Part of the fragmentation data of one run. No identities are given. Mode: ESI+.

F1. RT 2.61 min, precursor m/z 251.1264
#m/z	relative abundance
251.1233	999
232.0897	211
111.0664	113
175.1542	96
158.0892	94
186.1258	90
186.1102	89
168.1165	80
231.1242	73
232.1189	71

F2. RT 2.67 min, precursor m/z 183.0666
#m/z	relative abundance
183.0677	999
165.0898	350
159.9708	318
155.0767	267
123.0426	229
123.1253	181
177.9754	162
179.0157	156
95.0531	146
167.1100	137

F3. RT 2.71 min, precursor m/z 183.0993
#m/z	relative abundance
183.0969	999
159.9716	70
167.1078	45
123.0789	39
119.0829	32
165.0785	32
166.1286	30
91.0572	28
113.9645	26
165.1005	26

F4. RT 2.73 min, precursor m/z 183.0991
#m/z	relative abundance
183.0982	999
139.0650	128
155.0343	128
165.0887	112
167.1058	96
173.0785	88
97.9730	86
148.0757	82
159.9392	79
159.9722	71

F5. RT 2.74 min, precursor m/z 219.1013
#m/z	relative abundance
219.0980	999
189.0940	256
174.0743	212
201.0645	136
201.0867	106
157.0542	99
190.0966	98
191.1126	85
170.0687	79
139.0433	72

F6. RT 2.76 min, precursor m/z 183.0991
#m/z	relative abundance
183.0979	999
165.0864	468
177.9824	366
151.0820	299
95.0538	250
97.9657	241
160.9601	214
140.0416	183
159.9729	178
167.1517	165

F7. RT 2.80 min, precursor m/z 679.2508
#m/z	relative abundance
365.1345	999
337.1048	514
366.1335	135
338.1169	87
367.1360	51
365.1923	32

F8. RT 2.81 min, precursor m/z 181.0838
#m/z	relative abundance
108.0853	999
97.0957	467
121.0852	395
123.0615	388
162.0939	388
105.0281	352
113.9412	331
123.0348	288
165.0978	252
123.0850	237

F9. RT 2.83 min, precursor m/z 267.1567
#m/z	relative abundance
249.1132	999
267.1558	258
250.1182	125
159.0751	88
187.0764	71
237.1097	69
189.0901	69
231.1075	67
99.0442	59
249.0412	40

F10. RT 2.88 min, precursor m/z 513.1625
#m/z	relative abundance
181.0487	999
343.1033	232
182.0513	169
199.0609	111
171.0676	79
326.0917	57
511.2530	52
267.1520	51
251.1210	45
344.1032	44

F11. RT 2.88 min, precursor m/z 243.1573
#m/z	relative abundance
227.1286	999
190.1074	691
147.1186	682
97.1049	624
227.0578	608
125.1038	549
183.1103	549
207.1071	516
123.0802	491
207.1402	475

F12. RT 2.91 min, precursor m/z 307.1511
#m/z	relative abundance
307.1481	999
289.1360	151
209.1539	122
289.1170	122
167.0693	106
291.1528	101
125.1003	96
305.1350	87
175.0684	78
177.1708	78

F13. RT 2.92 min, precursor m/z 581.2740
#m/z	relative abundance
267.1566	999
337.1017	132
268.1570	128
265.1432	54

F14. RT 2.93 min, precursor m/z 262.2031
#m/z	relative abundance
227.1641	999
209.1577	367
228.1536	182
197.1158	154
228.1740	135
81.0299	114
90.9711	111
216.1188	109
194.0834	98
181.0178	90

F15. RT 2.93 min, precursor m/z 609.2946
#m/z	relative abundance
267.1576	999
365.1322	211
268.1616	153
591.3787	122
293.1443	94
337.1104	92
265.1398	68
177.1136	67
592.3681	62
309.1703	56

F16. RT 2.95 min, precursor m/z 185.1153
#m/z	relative abundance
185.1130	999
167.1064	150
99.0450	148
149.1014	145

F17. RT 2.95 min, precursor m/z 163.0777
#m/z	relative abundance
163.0746	999
105.0337	264
107.0755	118
129.9578	105
135.0797	98
101.0965	96
91.0512	95
104.9884	91
106.0347	79
132.0530	70

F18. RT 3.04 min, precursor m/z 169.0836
#m/z	relative abundance
109.0675	999
106.0358	893
111.1240	817
141.0587	757
124.9084	560

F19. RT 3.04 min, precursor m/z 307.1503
#m/z	relative abundance
307.1518	999
305.1330	62
289.1326	26
248.0429	21
167.1740	21
121.1020	19
239.0719	18
249.1458	18
291.1519	18
145.0439	17

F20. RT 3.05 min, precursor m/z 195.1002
#m/z	relative abundance
195.1031	999
175.0682	96
108.0861	83
119.0880	83
105.0384	82
148.0874	74
154.9362	58

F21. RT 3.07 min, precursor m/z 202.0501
#m/z	relative abundance
202.0489	999
174.0596	245
183.0809	185
141.0917	183
153.0905	177
182.0410	154
200.1836	148
99.0786	117
185.1209	97

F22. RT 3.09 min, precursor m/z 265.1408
#m/z	relative abundance
265.1404	999
205.0861	90
190.0678	58
173.0527	45
217.0877	41
145.0621	29
249.1075	28
203.0722	25
231.1406	24
206.0781	24

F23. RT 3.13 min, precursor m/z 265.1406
#m/z	relative abundance
265.1410	999
249.1206	76
209.1170	55
205.0877	48
173.0612	44
249.1554	38
221.1146	26
167.1137	17
247.1434	17
190.0527	16

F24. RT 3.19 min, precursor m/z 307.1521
#m/z	relative abundance
307.1509	999
305.1272	115
115.0728	48
159.0831	48
269.0858	45
291.1585	41
266.2333	38
212.1236	36
305.2224	36
98.0721	34

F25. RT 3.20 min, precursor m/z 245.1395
#m/z	relative abundance
227.1430	999
135.1127	654
227.1198	654
163.1002	572
121.1006	517
139.0701	481
159.1134	481
228.0830	481
191.1103	445
203.0658	399

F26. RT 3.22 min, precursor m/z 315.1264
#m/z	relative abundance
149.0599	999
107.0502	522
133.0660	308
297.1485	168
177.0944	116
150.0669	111
105.0363	91
191.1059	81
108.0540	72
297.1102	36

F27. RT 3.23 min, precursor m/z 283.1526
#m/z	relative abundance
283.1540	999
265.2481	172
161.1321	104
281.1715	96
133.0659	77
267.1913	77
182.1689	73
266.2556	72
215.0165	68
262.0926	62

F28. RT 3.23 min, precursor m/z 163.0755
#m/z	relative abundance
163.0782	999
105.0353	244
124.1466	54
158.0219	49
134.1224	30

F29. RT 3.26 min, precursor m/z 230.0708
#m/z	relative abundance
105.0344	999
230.0696	735
197.0146	420
215.0218	390
160.9894	301
150.0639	262
212.0967	153
163.0252	146
179.0062	115
149.0620	105

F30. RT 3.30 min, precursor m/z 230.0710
#m/z	relative abundance
105.0324	999
212.0984	583
150.0630	535
197.0135	535
215.0202	408
213.1035	251
145.0048	221
149.0714	195
160.9902	195
150.0221	162

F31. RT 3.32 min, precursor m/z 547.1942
#m/z	relative abundance
337.1063	999
338.1070	179
233.0789	151

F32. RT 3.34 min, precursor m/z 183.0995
#m/z	relative abundance
97.1055	999
121.1030	694
162.0648	620
98.0708	547
83.0839	526
93.0721	442
131.9764	442
163.0221	431
164.0957	421
139.0798	410

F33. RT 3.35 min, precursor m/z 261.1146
#m/z	relative abundance
261.1113	999
243.1585	511
227.1366	179
191.1084	170
137.0873	132
154.9684	125
133.1040	112
215.0301	109
249.0408	104
215.0839	100

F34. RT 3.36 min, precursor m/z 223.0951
#m/z	relative abundance
223.0920	999
123.1110	178
111.0717	170
206.1337	160
154.1049	154
133.1001	144
218.0701	141
154.1206	115
185.0511	112
205.1224	89

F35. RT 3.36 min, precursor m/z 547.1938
#m/z	relative abundance
337.1055	999
338.1056	223
233.0806	139
335.1858	51

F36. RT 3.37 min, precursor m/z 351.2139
#m/z	relative abundance
351.2124	999
349.1653	96
333.1986	84
113.0588	37
175.0779	37
95.0524	36
293.1323	35
349.2102	35
275.1553	31
183.0838	27

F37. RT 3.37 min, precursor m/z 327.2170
#m/z	relative abundance
125.0986	999
173.1304	551
293.1668	484
209.1585	479
310.1776	461
157.0155	421
291.1985	421
231.1252	399
151.0864	394
292.1712	363

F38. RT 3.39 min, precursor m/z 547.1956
#m/z	relative abundance
337.1027	999
338.1082	153
233.0785	120

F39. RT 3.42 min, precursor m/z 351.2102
#m/z	relative abundance
351.2150	999
235.0966	241
349.2029	159
349.1662	90
211.1319	50
349.1050	39
101.0598	35
333.1834	35
99.0430	34
166.0763	33

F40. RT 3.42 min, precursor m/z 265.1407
#m/z	relative abundance
265.1412	999
152.1218	167
189.1312	160
246.1505	146
203.1137	144
207.0939	138
247.2514	134
179.0103	132
138.0584	130
127.0682	126

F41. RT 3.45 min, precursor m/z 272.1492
#m/z	relative abundance
149.0618	999
255.1273	300
255.1568	241
149.0386	236
150.0657	222
155.1063	192
99.0806	186
237.1489	186
253.0878	179
253.2120	165

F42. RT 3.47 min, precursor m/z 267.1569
#m/z	relative abundance
249.1185	999
209.1163	576
150.0984	527
113.0562	520
225.0816	465
183.1019	458
223.2103	444
105.0616	395
129.1022	388
249.0683	388

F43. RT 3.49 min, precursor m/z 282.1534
#m/z	relative abundance
265.1447	999
265.2559	681
195.1670	627
107.0504	623
207.0627	413
161.0965	367
166.0473	363
105.0251	355
97.0642	330
280.1402	309

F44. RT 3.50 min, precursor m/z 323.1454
#m/z	relative abundance
323.1459	999
265.0888	465
321.1616	341
307.1283	334
209.1020	308
321.1213	259
146.0311	246
181.0920	233
153.0832	213
159.1133	213

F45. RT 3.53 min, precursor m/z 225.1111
#m/z	relative abundance
225.1087	999
207.1426	351
98.9891	234
139.0679	142
173.1259	142
209.1355	140
209.1583	138
99.0495	136
203.0631	128
149.1302	125

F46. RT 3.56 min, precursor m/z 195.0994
#m/z	relative abundance
195.0963	999
135.1014	130
160.9842	96
135.0458	67

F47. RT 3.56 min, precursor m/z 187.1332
#m/z	relative abundance
187.1368	999
181.1201	428
86.0334	176
105.0265	173
84.9575	163
105.0696	148
164.0942	141
120.1146	136
99.0787	111
169.1271	109

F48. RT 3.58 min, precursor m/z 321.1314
#m/z	relative abundance
321.1325	999
319.1880	100
319.1182	80
319.1506	73
183.0801	59
293.1691	50
253.0626	48
274.1532	47
225.1107	46
151.1323	45

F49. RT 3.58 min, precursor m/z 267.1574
#m/z	relative abundance
203.1442	999
248.1537	855
209.1143	830
185.0260	758
236.1425	710
183.0717	698
126.0985	686
250.1072	638
113.0399	626
187.0872	626

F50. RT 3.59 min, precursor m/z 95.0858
#m/z	relative abundance
95.0874	999
93.0734	176

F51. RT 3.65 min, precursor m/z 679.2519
#m/z	relative abundance
365.1349	999
337.1046	510
366.1394	206
365.0718	88
338.1075	56
349.1631	43
367.1484	42
365.1990	41
335.1778	40

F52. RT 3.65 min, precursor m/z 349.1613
#m/z	relative abundance
349.1596	999
347.1825	220
333.2056	171
231.1186	167
99.0815	165
307.1900	165
163.1053	148
327.1403	126
259.0508	119
251.1523	111

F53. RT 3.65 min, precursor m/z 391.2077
#m/z	relative abundance
391.2126	999
389.2449	314
373.1928	230
371.1955	157
95.0852	151
149.0170	149
233.0869	147
123.0409	124
389.1863	120
331.1833	107

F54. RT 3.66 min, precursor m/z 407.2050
#m/z	relative abundance
407.2074	999
405.2301	408
251.1150	298
405.1874	268
177.0930	187
184.0702	95
367.0732	90
339.2214	87
131.0614	86
215.0099	84

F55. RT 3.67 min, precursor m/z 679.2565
#m/z	relative abundance
365.1350	999
337.1057	595
366.1394	264
338.1092	140
367.1507	78
363.1728	58
365.0574	51
365.1838	48
455.1577	39
366.0714	36

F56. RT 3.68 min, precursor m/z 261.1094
#m/z	relative abundance
261.1061	999
243.0965	72
193.9963	68
243.1459	61
167.1149	57
210.1534	56
201.1505	26
177.1970	22

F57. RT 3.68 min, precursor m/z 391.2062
#m/z	relative abundance
389.2483	999
391.2083	362
233.0857	102
205.1001	58
265.1072	56
258.1806	54
379.1319	52
249.1550	51
91.0529	51
233.0418	48

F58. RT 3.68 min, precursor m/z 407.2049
#m/z	relative abundance
407.2024	999
405.2028	307
251.1198	163
237.1467	99
189.1288	87
291.1155	70
389.1982	70
249.0977	68
391.2537	67
346.1515	63

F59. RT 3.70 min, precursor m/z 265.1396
#m/z	relative abundance
205.1222	999
249.1419	795
191.1194	727
247.1558	640
207.0822	630
231.1364	466
161.1324	407
247.0695	369
204.0793	359
207.1396	349

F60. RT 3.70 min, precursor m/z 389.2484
#m/z	relative abundance
389.2504	999
227.1325	89
161.1155	80
373.1823	69
369.1342	69
337.0930	54
320.0862	49
105.0198	45
220.0789	45
245.1420	45

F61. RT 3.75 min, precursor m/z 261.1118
#m/z	relative abundance
261.1133	999
235.0907	164
243.0354	164
161.1317	161
203.1073	138
255.0896	120
207.1653	113
157.0106	97
173.1468	97
179.0061	92

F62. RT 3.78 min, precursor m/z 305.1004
#m/z	relative abundance
305.0991	999
163.0720	250
185.0563	234
282.9845	226
289.1558	222
303.1575	222
146.0629	205
165.0189	181
119.0944	165
219.0550	165

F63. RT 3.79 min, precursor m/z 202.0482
#m/z	relative abundance
202.0482	999
185.1194	471
189.0531	226
178.9902	222
157.0973	213
114.1028	191
149.0983	178
138.1418	173
167.1389	173
127.1013	124

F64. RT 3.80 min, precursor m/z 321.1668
#m/z	relative abundance
321.1640	999
123.0853	192
319.1857	160
303.1602	144
319.1045	141
203.0700	138
303.2119	110
245.0731	100
173.0786	98
265.1548	94

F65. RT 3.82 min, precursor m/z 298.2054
#m/z	relative abundance
298.2084	999
263.1579	197
172.1207	176
167.0806	156
233.1005	150
172.1418	135
95.0834	119
105.0364	119
257.2369	111
203.1422	110

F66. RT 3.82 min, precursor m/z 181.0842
#m/z	relative abundance
155.1115	999
135.1158	590
163.0630	340
105.0321	272

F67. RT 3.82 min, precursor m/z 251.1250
#m/z	relative abundance
251.1263	999
130.0937	109
233.1670	103
197.0140	98
106.0348	94
211.1356	81
194.1199	79
235.1791	79
159.0800	73
232.0719	72

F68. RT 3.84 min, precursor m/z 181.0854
#m/z	relative abundance
181.0882	999
159.9692	733
124.0497	442
123.0487	296
135.0734	256
105.0254	251
105.0397	246
165.0903	241
132.9163	181
141.9460	161

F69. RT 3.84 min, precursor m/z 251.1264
#m/z	relative abundance
205.1894	999
233.1481	945
147.0811	770
191.0762	743
215.1510	729
229.0893	729
249.0967	662
222.1137	648
248.0426	648
235.1402	581

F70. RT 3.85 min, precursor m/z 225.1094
#m/z	relative abundance
225.1107	999
209.1133	266
125.0625	211
166.0999	208
125.0967	172
191.1081	172
137.0904	169
209.1622	169
127.0803	163
99.0705	160

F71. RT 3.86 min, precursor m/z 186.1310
#m/z	relative abundance
186.1312	999
163.1212	600
109.0644	276
163.0763	271
181.1321	256
163.1032	221
167.0978	217
181.1095	202

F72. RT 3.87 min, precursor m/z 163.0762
#m/z	relative abundance
105.0333	999
163.0728	937
126.1292	45

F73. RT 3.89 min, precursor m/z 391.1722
#m/z	relative abundance
391.1768	999
373.2262	197
389.1963	170
375.1958	130
217.1422	81
245.1403	78
233.0596	66
231.1328	65
373.1890	60
355.1894	57

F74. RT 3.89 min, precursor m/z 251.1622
#m/z	relative abundance
251.1623	999
247.0795	135
192.1463	99
164.0238	87
247.0499	87
111.0785	84
191.1044	74
215.0254	73
151.0408	58
211.0359	57

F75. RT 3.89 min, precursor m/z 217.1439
#m/z	relative abundance
217.1401	999
105.0332	365
125.0452	296
93.0726	258
160.9605	248
171.1408	245
197.0161	241
175.0246	234
97.0597	224
215.0158	186

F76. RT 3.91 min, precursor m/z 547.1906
#m/z	relative abundance
337.1033	999
338.1112	319
233.0793	197
337.0411	99
339.1143	83
338.0763	76
261.1156	74
335.1863	44
267.1622	40
277.1067	32

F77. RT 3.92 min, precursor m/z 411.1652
#m/z	relative abundance
411.1679	999
409.2610	319
409.2000	247
351.1251	231
209.1229	154
377.2289	152
409.1053	152
111.0651	149
393.2434	140
285.0686	131

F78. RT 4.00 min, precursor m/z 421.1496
#m/z	relative abundance
261.1041	999
419.2424	621
419.1903	583
262.1081	378
261.0577	319
101.0571	288
161.0358	284
151.1044	232
389.2469	229
403.1108	225

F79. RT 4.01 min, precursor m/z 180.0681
#m/z	relative abundance
105.0337	999
123.0468	163
84.9667	95
173.0432	79
104.9211	73
169.0134	67
149.0628	66
106.0229	64
147.0212	59
96.9944	53

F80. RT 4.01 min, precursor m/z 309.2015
#m/z	relative abundance
309.1998	999
291.1810	479
307.1432	297
307.1989	295
307.1758	268
227.1670	203
293.2123	203
269.0524	174
211.0748	172
209.1582	166

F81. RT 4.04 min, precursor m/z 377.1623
#m/z	relative abundance
258.0986	999
295.0855	223
105.0343	180
313.0967	165
160.9845	126
197.0096	115
215.0253	113
191.0615	97
207.0561	76
163.0800	74

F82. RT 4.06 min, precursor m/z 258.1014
#m/z	relative abundance
163.0738	999
105.0361	659
164.0808	469
240.1331	427
197.0131	380
258.0997	356
215.0228	307
160.9917	252
239.1281	206
191.0585	179

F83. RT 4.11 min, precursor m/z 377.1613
#m/z	relative abundance
258.1003	999
295.0894	210
160.9893	188
215.0217	185
313.0989	179
105.0355	105
277.0800	103
197.0093	100
191.0587	90
179.0043	73

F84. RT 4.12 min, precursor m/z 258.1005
#m/z	relative abundance
215.0236	999
163.0767	582
197.0098	528
240.1291	361
164.0797	332
160.9927	287
105.0344	212
173.0451	164
239.1249	151
237.0436	137

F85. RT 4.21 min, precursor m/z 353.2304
#m/z	relative abundance
351.2126	999
351.1726	408
279.1628	338
137.0638	196
172.1644	191
233.0672	191
140.1018	180
129.0736	177
222.0548	177
290.1865	166

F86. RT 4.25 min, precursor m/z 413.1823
#m/z	relative abundance
149.0607	999
175.1071	662
193.0872	232
203.0927	224
411.1714	222
411.2388	198
307.1371	195
211.0869	190
295.1524	171
203.0330	140

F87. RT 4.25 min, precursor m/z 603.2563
#m/z	relative abundance
365.1363	999
261.1090	310
366.1441	209
259.0934	133
365.1863	62
239.1261	33
262.1156	33

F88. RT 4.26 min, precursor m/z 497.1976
#m/z	relative abundance
259.0934	999
261.1096	935
497.1979	442
260.0939	182
262.1130	129
437.1835	117
377.1548	61
317.1342	48
495.2583	43
494.3013	36

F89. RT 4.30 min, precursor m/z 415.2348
#m/z	relative abundance
261.1065	999
415.2324	626
413.2051	361
171.1067	218
259.0920	203
189.1058	194
107.0851	148
95.0583	135
248.0503	133
262.1141	133

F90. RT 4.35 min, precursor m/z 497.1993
#m/z	relative abundance
261.1114	999
497.1953	680
437.1779	161
377.1589	132
175.1098	113
262.1100	107
495.2734	87
259.0900	85
494.3242	63
287.0929	58

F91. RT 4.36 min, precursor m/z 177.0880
#m/z	relative abundance
177.0845	999
122.0633	150

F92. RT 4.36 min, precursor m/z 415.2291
#m/z	relative abundance
415.2307	999
175.1075	248
261.1170	176
261.0645	160
171.1055	134
133.0535	125
125.0857	122
133.0731	120
227.1421	119
345.2030	119

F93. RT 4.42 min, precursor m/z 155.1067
#m/z	relative abundance
155.1096	999
109.0983	991
105.0302	318
119.0773	318
110.1023	297
109.0706	293
83.0226	276
137.0924	209
110.0033	71

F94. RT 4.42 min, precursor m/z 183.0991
#m/z	relative abundance
183.1001	999
159.9725	377
177.9782	308
165.1002	181
159.9241	157
139.9971	135
167.1017	133
147.0876	130
164.0811	77
148.9783	69

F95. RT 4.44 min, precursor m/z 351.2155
#m/z	relative abundance
351.2113	999
349.2019	193
288.1584	49
335.2392	49
165.0824	46
196.8510	39
99.0785	38
193.1261	38
267.1644	38
225.1101	38

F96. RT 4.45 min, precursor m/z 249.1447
#m/z	relative abundance
249.1443	999
122.0938	83
185.0540	80
115.1112	76
139.0977	69
220.9754	61
208.1202	51
175.0934	25
231.1756	16

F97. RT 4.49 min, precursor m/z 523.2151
#m/z	relative abundance
523.2134	999
521.3433	229
463.1953	211
520.3142	141
201.1268	121
521.2745	114
343.1460	102
465.1710	86
489.1900	81
464.1992	75

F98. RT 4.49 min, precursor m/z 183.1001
#m/z	relative abundance
183.0979	999
105.0742	126
159.9713	108
151.9657	98
141.0860	96
131.9738	89
167.0772	85
88.9322	80
107.0905	80

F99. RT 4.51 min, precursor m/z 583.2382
#m/z	relative abundance
583.2316	999
523.2195	190
267.1566	170
463.1944	146
581.3044	96
580.3357	80
581.3504	77
337.1040	77
403.1686	72
261.1000	64

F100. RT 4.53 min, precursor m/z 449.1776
#m/z	relative abundance
449.1776	999
447.2347	107
429.2562	104
245.1368	62
431.2342	51
173.1313	50
276.1941	50
446.2406	45
252.1294	45
249.1237	44

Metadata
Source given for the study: environmental samples
MS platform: maXis
Run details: setting: temperate forest facility; treatment: cadaver decomposition; method: reverse phase C18, positive ESI, maXis II; material: soil swab near human cadaver
Dataset: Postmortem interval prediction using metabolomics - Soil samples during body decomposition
